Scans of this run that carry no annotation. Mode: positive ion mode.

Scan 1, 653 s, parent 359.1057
119.0833|128 133.1197|87
157.1044|74 159.1148|172
166.0275|78 179.0952|68
192.1384|60 195.1366|74
219.1317|62 283.0539|88
283.2008|63 298.0858|98
311.0489|82 325.0826|87
326.0757|353 327.0774|111
329.0659|573 330.0695|160
343.0829|219 344.0880|283
345.0891|69 359.1109|1000

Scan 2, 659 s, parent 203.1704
67.0555|305 69.0705|112
79.0550|285 81.0697|604
83.0834|75 91.0533|552
93.0710|282 95.0868|668
96.0910|104 105.0698|1000
106.0733|85 107.0846|359
109.1018|239 119.0860|650
121.1021|174 123.1177|171
131.0869|74 133.1017|492
145.1020|189 147.1167|627
159.1155|72 161.1332|117

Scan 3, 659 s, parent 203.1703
67.0533|279 69.0689|169
77.0375|98 79.0531|327
81.0694|683 91.0542|436
93.0704|426 95.0856|913
105.0701|1000 106.0742|105
107.0851|271 109.1020|385
117.0707|99 119.0854|576
121.0999|168 123.1169|153
133.1008|472 135.1159|105
145.1009|147 147.1185|619
160.1256|97 161.1324|127

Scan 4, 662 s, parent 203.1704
67.0538|291 69.0691|186
77.0373|93 79.0540|333
81.0696|872 91.0541|455
93.0703|606 95.0857|875
105.0694|1000 107.0846|543
109.1013|412 119.0856|494
121.1010|227 123.1176|340
131.0862|93 133.1012|411
134.1044|76 135.1154|227
145.1001|102 147.1176|365
149.1338|137 161.1327|122

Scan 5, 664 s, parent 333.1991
81.0706|173 91.0528|82
93.0717|310 95.0870|106
105.0725|165 107.0850|131
109.1029|96 119.0858|1000
120.0854|206 121.1001|287
122.1052|86 123.1141|104
133.0998|187 145.1006|113
157.1051|118 159.1154|105
161.1233|108 163.0729|81
175.1156|81 187.1123|115
271.2085|114 297.1952|110

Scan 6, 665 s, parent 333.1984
79.0541|87 93.0704|144
95.0857|115 105.0701|153
107.0863|70 119.0853|1000
120.0867|212 121.0647|73
121.1007|212 131.0858|99
133.0987|136 143.0840|75
145.1021|70 157.1027|70
159.1157|97 175.1092|138
183.1131|73 185.1332|119
199.1129|85 271.1996|105
279.1761|79 297.1782|71

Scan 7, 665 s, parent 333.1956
81.0685|93 91.0547|103
93.0707|150 95.0869|85
105.0698|90 109.1001|60
117.0686|101 119.0865|1000
120.0872|151 121.0664|70
121.1006|255 131.0855|82
133.1006|84 145.1029|86
147.1189|68 159.0753|75
159.1156|89 161.1326|85
175.1105|74 183.1179|59
211.1495|67 213.1253|69

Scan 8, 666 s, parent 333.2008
81.0689|175 85.0639|81
91.0532|152 93.0703|137
95.0833|105 105.0708|176
107.0869|121 109.0660|121
109.1026|99 119.0857|1000
121.0995|261 123.0777|86
123.1172|95 133.1009|110
135.0822|130 137.0606|86
143.0884|96 145.1027|125
147.0833|98 157.1062|109
159.1208|91 161.0925|91

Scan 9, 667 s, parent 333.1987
69.0665|138 81.0693|217
91.0535|169 93.0695|202
95.0858|166 105.0693|212
107.0851|193 119.0851|1000
120.0880|189 121.0657|118
121.1013|465 131.0879|175
133.1006|117 135.0805|192
143.0852|139 145.1026|154
157.1020|144 159.1146|167
161.1270|130 173.1347|103
175.1116|168 189.1272|108

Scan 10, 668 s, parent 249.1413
59.0807|59 69.0661|48
79.0538|107 81.0711|97
83.0529|56 93.0682|101
95.0129|1000 96.0161|73
99.0431|139 105.0684|130
107.0491|62 119.0850|115
131.0937|122 133.0976|53
145.1022|76 147.0822|83
147.1173|81 161.0928|70
173.0952|61 194.1122|52
205.1315|51

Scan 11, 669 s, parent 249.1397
69.0713|83 71.0507|53
81.0736|54 85.0259|45
91.0551|75 93.0682|74
95.0131|1000 96.0170|67
97.1202|44 99.0458|164
105.0696|119 107.0840|67
109.0573|55 109.0982|75
119.0868|130 121.0989|94
131.0896|53 137.1256|44
143.0861|67 147.0801|72
147.1174|67 185.1450|55

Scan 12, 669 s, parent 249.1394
69.0716|91 81.0712|106
85.0296|58 91.0528|110
93.0675|103 95.0138|1000
96.0136|82 96.0974|58
99.0454|335 105.0699|161
107.0472|165 119.0831|62
133.0981|71 139.0380|56
145.0704|59 147.0786|70
147.1172|94 163.0688|70
163.1059|78 189.0879|89
190.0799|57 191.1399|59

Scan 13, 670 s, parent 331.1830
81.0703|282 91.0532|142
93.0698|354 95.0858|166
105.0687|294 107.0841|312
109.0672|202 117.0696|167
119.0860|1000 121.0663|174
121.1044|339 131.0834|250
133.1017|132 135.0820|313
145.1012|150 147.0810|307
159.0799|291 159.1169|585
161.0944|157 165.0900|244
187.1167|180 313.1780|143

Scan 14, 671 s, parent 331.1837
81.0705|307 91.0541|276
93.0691|645 105.0709|445
107.0845|488 109.0644|319
119.0847|1000 121.1015|527
125.0944|244 131.0845|229
133.0982|330 135.0803|528
137.0604|251 145.0996|291
147.0816|365 157.0979|323
159.0779|431 159.1149|615
161.0965|248 165.0908|212
171.1210|196 187.1137|198

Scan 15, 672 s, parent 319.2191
81.0684|352 93.0697|237
95.0868|224 105.0706|282
107.0847|256 119.0851|812
121.1045|224 131.0848|196
145.1021|294 147.1127|177
157.1011|231 159.1175|1000
161.1341|365 173.1323|189
185.1308|166 187.1475|336
197.1336|172 201.1627|416
255.2121|326 273.2212|583
274.2235|166 301.2253|217

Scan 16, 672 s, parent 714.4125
133.1120|31 299.2086|34
301.1509|26 313.1839|74
331.1915|1000 332.1941|239
333.2042|55 334.2838|24
349.2038|46 351.2127|34
366.2284|131 661.3415|25

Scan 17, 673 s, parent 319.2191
81.0707|186 95.0861|110
99.0807|203 105.0703|300
107.0842|159 119.0849|705
121.1004|171 131.0857|117
145.1015|219 147.1151|112
157.0995|120 159.1171|1000
160.1207|130 161.1329|134
173.1310|156 187.1480|296
197.1316|143 201.1637|301
255.2086|298 273.2221|487
301.2184|187 319.2238|174

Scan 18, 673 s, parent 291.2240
131.0879|96 133.0990|52
145.1015|74 159.1172|1000
160.1207|189 173.1308|222
174.1398|52 185.1265|51
187.1469|64 201.1688|69
215.1918|59

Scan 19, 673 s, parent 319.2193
81.0698|190 95.0861|131
99.0811|118 105.0709|253
107.0862|123 119.0852|511
121.1011|172 131.0842|126
145.1012|199 159.1165|1000
160.1210|139 161.1322|185
171.1185|116 173.1323|184
187.1478|361 197.1311|128
199.1475|111 201.1638|334
227.1805|115 255.2121|233
273.2201|528 301.2175|185

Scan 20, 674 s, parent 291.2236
85.0670|43 91.0543|68
93.0708|53 119.0815|64
129.0646|38 131.0841|171
132.0900|39 145.0954|42
148.1208|40 149.0863|44
159.1167|1000 160.1190|220
173.1373|276 185.1381|48
187.1425|54 189.1992|44
201.1654|58 227.1823|47

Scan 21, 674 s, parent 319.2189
81.0699|166 99.0812|132
105.0692|272 107.0845|127
119.0861|505 121.1011|113
131.0848|119 145.1011|228
157.1012|110 159.1171|1000
160.1204|144 161.1321|161
171.1169|122 173.1320|163
185.1325|117 187.1477|407
199.1479|114 201.1641|357
227.1804|124 255.2123|293
273.2224|479 301.2165|226

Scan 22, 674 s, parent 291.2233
91.0525|23 99.0813|40
117.0732|22 131.0862|94
132.0861|24 144.0949|22
145.1062|31 159.1157|1000
160.1197|116 171.1187|28
173.1307|156 174.1345|25
185.1337|33 201.1658|48
227.1826|41

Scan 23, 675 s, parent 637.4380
119.0855|173 145.1012|93
159.1157|227 161.1313|100
171.1157|45 185.1308|55
187.1492|80 197.1289|105
199.1442|46 201.1634|108
245.1884|71 255.2105|247
256.2160|46 273.2219|1000
274.2237|205 283.2081|129
291.2321|302 292.2333|68
301.2158|360 302.2189|71
319.2283|302 320.2274|107

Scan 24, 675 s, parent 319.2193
81.0692|171 93.0705|95
95.0865|97 99.0803|125
105.0706|229 119.0861|495
121.1011|129 131.0857|98
145.1012|197 157.1017|102
159.1174|1000 160.1194|132
161.1328|160 173.1329|151
185.1328|117 187.1480|406
197.1317|104 201.1644|350
227.1790|121 255.2115|268
273.2212|525 301.2166|152

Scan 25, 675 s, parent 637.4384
119.0850|219 145.1016|85
159.1163|201 161.1327|67
171.1172|43 185.1321|52
187.1479|85 197.1316|78
199.1478|53 201.1642|73
245.1898|55 255.2107|253
256.2130|65 273.2218|1000
274.2247|206 283.2056|115
291.2318|282 292.2340|55
301.2174|353 302.2184|91
319.2271|363 320.2322|50

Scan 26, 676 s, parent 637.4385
119.0851|159 145.1000|96
159.1166|189 161.1329|78
185.1328|49 187.1484|83
197.1328|90 199.1491|59
201.1644|82 209.1539|51
245.1897|66 255.2111|249
256.2152|48 273.2216|1000
274.2259|182 283.2053|106
291.2327|288 292.2351|72
301.2164|345 302.2208|64
319.2275|366 320.2320|78

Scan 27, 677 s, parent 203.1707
67.0537|321 69.0701|124
79.0527|213 81.0701|456
83.0845|82 91.0554|337
93.0696|265 95.0870|319
105.0702|610 106.0748|144
107.0843|145 109.1013|464
119.0859|1000 120.0894|105
121.1000|126 123.1150|141
131.0861|130 133.1013|370
145.0998|86 146.1092|86
147.1171|322 161.1334|208

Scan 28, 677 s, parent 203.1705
67.0565|218 69.0699|273
77.0369|114 79.0543|358
81.0697|733 91.0540|298
93.0706|366 94.0730|114
95.0858|623 103.0543|121
105.0693|838 107.0856|238
109.1003|560 117.0686|182
119.0872|1000 121.1010|186
123.1165|114 131.0886|236
133.1004|396 145.0999|401
147.1191|505 160.1212|149

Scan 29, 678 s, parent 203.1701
67.0537|402 69.0688|186
79.0543|226 81.0700|484
91.0543|263 93.0694|542
95.0873|327 105.0698|950
106.0722|125 107.0864|205
109.1006|593 110.1088|75
117.0682|97 119.0868|1000
120.0881|144 121.1008|181
123.1146|82 131.0842|175
132.0942|98 133.1006|335
145.1040|114 147.1165|483

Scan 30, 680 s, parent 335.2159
69.0699|167 79.0548|177
81.0702|304 93.0699|833
105.0703|355 107.0850|429
109.1000|206 119.0854|414
121.1016|374 133.1006|192
135.0807|244 145.1013|265
147.1164|172 149.1316|198
159.1171|192 161.1297|677
175.1119|246 185.1332|285
213.1307|1000 214.1282|257
227.1408|165 299.2066|241

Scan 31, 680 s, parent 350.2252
81.0716|126 93.0685|309
95.0850|131 107.0843|202
119.0848|121 121.0653|125
121.1008|262 133.1010|145
135.0800|488 145.1030|172
159.1152|194 161.1311|195
173.1031|211 175.1120|1000
176.1106|178 185.0930|135
185.1310|134 213.1253|563
269.1898|329 289.2110|140
297.1834|141 299.2042|231

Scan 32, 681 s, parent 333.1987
69.0682|183 81.0704|246
91.0528|175 93.0702|625
95.0858|335 105.0706|272
107.0853|457 119.0870|259
121.0638|255 121.1019|260
133.1005|267 135.0798|750
145.0999|273 147.1155|241
159.1139|281 161.0950|314
161.1310|396 173.0976|355
175.1112|1000 213.1311|560
227.1329|184 269.1891|223

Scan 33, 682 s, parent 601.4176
81.0697|281 95.0858|114
105.0704|138 109.1007|166
119.0851|599 121.0998|116
123.1166|152 133.1009|184
145.1008|336 149.1317|158
157.1019|519 159.1173|626
173.1339|108 199.1490|258
233.1537|191 245.1545|264
255.2117|836 256.2121|188
283.2038|480 284.2096|135
301.2164|1000 302.2220|184

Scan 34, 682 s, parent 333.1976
79.0546|160 81.0709|172
91.0554|181 93.0694|475
95.0858|307 105.0700|293
107.0888|246 119.0849|363
121.0672|186 121.1012|392
133.0992|263 135.0813|492
145.0997|280 147.0793|160
149.0956|206 157.1031|215
159.1162|232 161.0984|184
173.0958|399 175.1115|1000
185.1320|235 213.1319|562

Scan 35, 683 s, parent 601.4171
81.0694|254 95.0859|142
105.0704|159 109.1027|134
119.0867|571 123.1170|179
133.1029|139 145.1016|236
149.1323|148 157.1011|570
159.1162|630 199.1502|192
227.1431|127 233.1534|179
245.1541|304 255.2106|997
256.2155|203 265.1971|126
283.2066|518 284.2086|156
301.2160|1000 302.2231|184

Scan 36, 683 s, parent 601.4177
81.0695|301 105.0702|187
109.1012|133 119.0851|609
123.1170|122 133.1002|143
145.1005|253 149.1336|130
157.1013|473 159.1175|483
199.1483|231 219.1378|129
227.1465|126 231.1376|120
233.1530|173 245.1530|313
255.2105|895 256.2151|158
265.1942|120 283.2061|466
301.2170|1000 302.2195|246

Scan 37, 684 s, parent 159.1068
67.0536|62 91.0526|382
103.0560|134 105.0697|870
106.0746|71 106.0921|67
115.0525|256 116.0598|104
116.0885|65 117.0692|256
119.0866|515 128.0594|230
129.0704|1000 130.0795|310
131.0833|464 132.0881|77
141.0683|268 142.0773|531
143.0826|265 144.0923|283
145.0929|86 157.0969|63

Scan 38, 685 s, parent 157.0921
72.9379|42 77.0387|54
77.0653|42 91.0557|136
105.0721|218 115.0552|162
116.0602|68 117.0694|66
119.0882|70 127.0545|49
128.0621|220 129.0700|425
130.0804|173 131.0839|176
141.0701|672 142.0776|1000
143.0802|137 144.0919|201
155.0579|60 155.0854|72

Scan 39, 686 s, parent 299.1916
69.0694|109 81.0694|248
91.0556|103 93.0704|175
95.0848|149 105.0701|368
107.0854|211 109.1012|140
119.0850|1000 121.1017|156
131.0845|149 143.0868|138
145.1012|300 147.1167|84
157.1002|541 159.1162|510
161.1339|84 171.1159|112
173.1329|86 185.1313|109
199.1468|173 255.2115|339

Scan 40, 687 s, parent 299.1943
81.0703|222 91.0538|180
93.0693|205 95.0871|122
105.0693|430 107.0848|191
109.1008|100 119.0852|1000
121.0999|191 131.0862|95
133.1001|152 142.0771|93
143.0871|158 145.1009|286
157.1007|542 159.1174|539
161.1319|93 183.1170|93
185.1296|105 197.1308|111
199.1501|154 255.2118|231

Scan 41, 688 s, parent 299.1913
79.0521|95 81.0684|187
91.0549|113 93.0686|207
95.0858|181 105.0690|500
107.0861|169 109.1008|95
119.0860|1000 121.1015|148
123.1173|122 131.0862|109
133.1019|122 143.0852|119
145.1017|317 157.1017|514
159.1159|464 183.1194|98
185.1319|98 197.1317|121
199.1448|164 255.2102|288

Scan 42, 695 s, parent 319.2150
69.0690|156 81.0698|404
93.0693|281 95.0847|253
105.0697|374 107.0845|164
109.0989|223 119.0843|720
121.1014|408 131.0849|171
145.1019|333 157.1028|199
159.1168|1000 161.1336|350
187.1504|447 199.1468|232
201.1634|482 215.1431|196
227.1799|177 255.2103|266
273.2227|512 301.2176|215

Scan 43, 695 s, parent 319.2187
81.0695|519 91.0554|150
93.0697|260 95.0851|197
99.0803|229 105.0705|438
107.0851|274 119.0863|434
121.1013|310 131.0826|152
145.1021|326 159.1173|1000
161.1313|256 173.1315|194
187.1467|465 188.1526|145
197.1354|164 201.1657|281
215.1443|223 255.2117|266
273.2226|552 301.2187|211

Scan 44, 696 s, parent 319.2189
81.0689|478 93.0692|186
95.0866|179 99.0808|174
105.0710|256 107.0872|212
119.0863|430 121.1026|298
145.1012|204 159.1163|1000
160.1200|194 161.1322|234
163.1494|184 173.1311|205
187.1483|494 199.1467|147
201.1637|345 215.1431|207
227.1771|155 255.2100|307
273.2208|545 301.2158|148

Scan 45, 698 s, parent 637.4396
81.0681|87 105.0689|76
119.0862|164 121.1005|102
135.1172|77 145.0992|78
149.1348|75 157.1008|82
159.1152|212 161.1320|180
199.1491|88 245.1553|92
255.2108|1000 256.2117|195
265.1903|75 273.2215|595
274.2326|129 283.2061|310
291.2308|181 301.2164|996
302.2214|239 319.2251|329

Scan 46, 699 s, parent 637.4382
81.0691|89 119.0860|190
121.0998|83 145.1016|85
149.1307|85 157.0977|73
159.1179|183 161.1342|105
163.1482|87 199.1534|76
245.1551|74 255.2104|827
256.2140|196 265.1935|62
273.2218|469 274.2277|84
283.2051|265 284.2100|65
291.2335|75 301.2160|1000
302.2214|197 319.2275|235

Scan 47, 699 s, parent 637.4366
81.0695|121 105.0695|60
109.1001|59 119.0861|183
121.1029|104 145.1017|78
149.1318|106 157.1020|51
159.1152|182 161.1338|80
187.1471|58 199.1474|70
245.1507|97 255.2102|866
256.2143|188 273.2212|430
274.2245|118 283.2062|211
291.2319|101 301.2161|1000
302.2211|222 319.2244|170

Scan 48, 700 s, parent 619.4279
81.0685|123 95.0859|164
105.0702|100 119.0839|278
121.0990|109 135.1149|103
145.1033|173 149.1309|108
157.1015|145 159.1189|226
161.1285|123 199.1508|110
233.1521|98 245.1544|185
255.2105|1000 256.2159|157
265.1952|102 273.2194|232
283.2094|251 301.2158|938
302.2193|269 319.2212|103

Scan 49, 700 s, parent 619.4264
81.0680|178 95.0831|114
119.0844|278 121.0985|84
123.1182|90 145.0987|232
147.1171|99 149.1317|105
157.1023|106 159.1160|158
161.1358|129 163.1452|98
219.1559|84 245.1582|114
255.2120|829 256.2118|148
257.2272|92 273.2157|201
283.2058|385 284.2079|114
301.2156|1000 302.2229|193

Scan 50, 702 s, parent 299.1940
79.0544|147 81.0691|695
91.0548|152 93.0717|259
95.0860|273 105.0706|558
107.0866|370 109.1019|165
119.0861|1000 121.1002|228
131.0850|149 133.1012|172
143.0860|146 145.1021|345
147.1189|170 157.1015|382
159.1167|529 161.1315|238
171.1170|167 185.1310|152
199.1483|303 255.2096|623

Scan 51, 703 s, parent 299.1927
81.0695|465 93.0697|247
95.0845|169 105.0704|467
107.0854|282 119.0853|1000
121.1018|236 131.0834|209
133.0980|138 135.1177|117
143.0844|114 145.0996|330
147.1182|125 157.1009|325
159.1176|524 161.1342|199
169.1021|120 173.1333|117
183.1159|143 185.1341|122
199.1468|208 255.2115|505

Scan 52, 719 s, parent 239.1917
69.0670|156 79.0553|156
81.0696|221 83.0867|81
85.0682|74 91.0532|229
93.0700|245 95.0861|437
105.0689|462 107.0856|1000
109.1024|459 119.0849|341
121.1004|354 123.1166|118
133.0991|386 134.1091|132
135.1144|103 147.1164|681
148.1248|120 161.1319|327
163.1460|366 203.1763|351

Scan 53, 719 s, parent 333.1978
69.0680|202 81.0690|360
93.0684|910 95.0862|410
105.0688|379 107.0860|464
119.0848|638 121.1023|900
131.0862|204 133.1000|340
135.0811|996 145.1008|502
147.1145|317 149.0936|259
157.1018|326 159.1155|425
161.0948|287 173.0965|353
175.1116|1000 213.1304|304
227.1405|208 269.1892|254

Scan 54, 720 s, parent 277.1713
79.0542|143 81.0694|1000
91.0570|199 93.0719|322
95.0851|254 105.0700|179
107.0857|261 119.0861|442
121.1026|485 131.0849|178
135.1171|360 143.0878|150
147.1194|166 157.1044|174
159.1168|645 161.1320|170
171.1164|161 185.1313|154
187.1485|142 213.1637|388
215.1410|175 231.1702|181

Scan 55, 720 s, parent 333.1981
69.0696|196 81.0693|376
93.0699|693 95.0858|408
105.0703|357 107.0852|445
109.0627|208 119.0844|442
121.0640|197 121.1010|971
135.0807|821 145.1011|308
147.0806|261 147.1176|267
149.0944|235 159.1154|355
161.0969|314 173.0982|325
173.1327|211 175.1120|1000
185.0955|200 213.1646|214

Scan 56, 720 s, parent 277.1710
79.0566|174 81.0697|1000
91.0547|136 93.0701|365
95.0851|358 105.0694|330
107.0850|333 109.1042|136
119.0870|278 121.1010|201
131.0869|153 133.1025|180
135.1128|183 145.1017|191
157.1001|302 159.1167|501
161.1347|204 171.1208|253
185.1349|218 213.1619|496
231.1743|184 241.1583|173

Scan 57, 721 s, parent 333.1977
79.0533|199 81.0689|244
93.0696|640 95.0854|378
105.0688|322 107.0863|396
119.0867|361 121.1011|761
131.0879|195 133.1014|381
135.0802|1000 145.0994|218
147.1167|250 149.0972|173
157.1024|167 159.1180|237
161.0939|305 173.0954|252
175.1119|953 201.1650|181
213.1247|187 269.1899|239

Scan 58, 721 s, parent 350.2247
81.0703|93 93.0695|130
95.0857|214 105.0701|121
107.0868|91 119.0867|103
121.0644|123 121.1015|252
133.1017|131 135.0809|490
161.0964|179 173.0946|238
175.1116|1000 176.1146|134
185.1300|98 199.1462|90
213.1279|260 241.1213|90
255.1673|110 269.1894|327
279.1744|137 297.1842|177

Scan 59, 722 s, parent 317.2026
79.0525|335 81.0698|770
91.0542|534 93.0706|936
95.0841|484 105.0696|867
107.0852|734 119.0861|660
121.1013|947 133.0997|598
135.0801|723 143.0827|318
145.1006|792 147.0790|373
147.1187|370 159.1176|921
161.1322|493 171.1123|316
197.1294|336 300.0637|1000
301.0677|825 315.0868|319

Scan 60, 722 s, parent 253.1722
67.0525|194 69.0691|152
79.0538|168 81.0691|841
85.0643|1000 93.0697|438
95.0865|513 99.0421|145
105.0694|329 107.0843|353
109.0653|237 109.1009|669
119.0859|388 121.1017|716
127.0769|222 133.1024|260
135.1169|421 137.0927|272
147.1190|284 157.0985|229
159.1187|414 175.1486|168

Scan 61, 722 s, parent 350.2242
69.0691|98 81.0706|91
93.0695|124 95.0860|146
105.0683|141 107.0845|146
119.0862|108 121.1019|222
133.1000|92 135.0801|498
145.1015|94 149.0974|111
161.0963|168 173.0973|230
175.1119|1000 176.1164|137
201.1608|97 213.1272|221
251.1732|94 269.1888|340
279.1713|104 297.1837|189

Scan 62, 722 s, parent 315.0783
81.0703|51 93.0682|52
95.0861|37 105.0703|44
107.0846|40 119.0866|75
121.1005|69 131.0865|37
133.0993|31 135.0800|62
145.1021|32 147.0807|27
157.1027|31 159.1206|34
161.0948|36 161.1270|35
168.0052|47 173.0934|27
175.1121|59 300.0633|1000
301.0668|136 302.0691|34

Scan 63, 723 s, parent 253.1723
79.0542|162 81.0691|774
85.0648|1000 91.0556|154
93.0702|337 95.0865|456
97.0639|175 105.0685|282
107.0861|332 109.0635|437
109.1048|320 119.0849|541
121.0623|238 121.1006|559
127.0764|368 133.1007|286
135.1179|377 157.1006|149
159.1162|359 175.1451|158
177.1294|183 199.1500|144

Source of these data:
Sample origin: Eremophila miniata
Instrument: micrOTOF-Q II
Setting: eremean
Material: leaf extract
Phylogenetic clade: h10
Title: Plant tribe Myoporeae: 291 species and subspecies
